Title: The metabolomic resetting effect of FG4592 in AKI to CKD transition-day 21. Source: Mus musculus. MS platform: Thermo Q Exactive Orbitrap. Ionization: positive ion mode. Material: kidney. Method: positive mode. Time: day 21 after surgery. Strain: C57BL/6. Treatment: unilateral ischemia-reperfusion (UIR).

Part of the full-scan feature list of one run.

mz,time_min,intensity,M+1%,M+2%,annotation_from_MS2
813.7,13.51,4.2e6,53,15,SM 42:2;O2; C47H93N2O6P [M+H]+
282.3,13.54,1.9e8,19,2,
524.4,13.54,3.8e7,27,10,
716.5,13.54,3.7e7,-,-,PE 34:2; C39H74NO8P [M+H]+
331.3,13.54,1.8e7,21,2,
83.1,13.54,1.6e7,-,-,
415.2,13.54,1.4e7,-,-,
400.4,13.54,1.3e7,-,-,
422.4,13.54,9.7e6,25,-,
357.4,13.54,7.7e6,12,28,
140.0,13.54,6.0e6,-,-,
616.2,13.54,5.1e6,43,8,
282.3,13.56,1.6e8,22,2,
438.2,13.56,3.9e7,18,-,
432.2,13.56,3.6e7,26,-,
416.2,13.56,2.5e7,15,-,
453.2,13.56,2.3e7,27,6,
313.3,13.56,1.3e7,20,-,
851.4,13.56,9.7e6,51,-,
119.1,13.56,5.5e6,-,-,
281.1,13.56,4.3e6,6,-,
460.3,13.58,9.2e6,32,-,C26H38NO6+
279.2,13.61,1.5e7,-,-,
502.3,13.61,4.0e6,31,6,
283.3,13.63,2.3e7,-,-,
83.1,13.63,1.6e7,-,-,
331.3,13.63,1.3e7,-,-,
100.1,13.68,2.8e7,7,-,
426.4,13.71,5.4e6,30,-,C25H48NO4+
482.3,13.71,4.3e6,25,5,
112.0,13.76,5.7e6,-,-,
100.1,13.79,2.6e7,-,-,
131.5,13.79,8.7e6,-,-,
264.2,13.81,4.9e6,-,-,
100.1,13.84,2.7e7,-,-,
402.4,13.84,1.6e7,28,-,
358.4,13.84,1.5e7,25,-,C22H48NO2+
446.4,13.84,5.8e6,-,-,
415.2,13.86,1.4e7,28,-,
437.2,13.86,6.8e6,26,-,
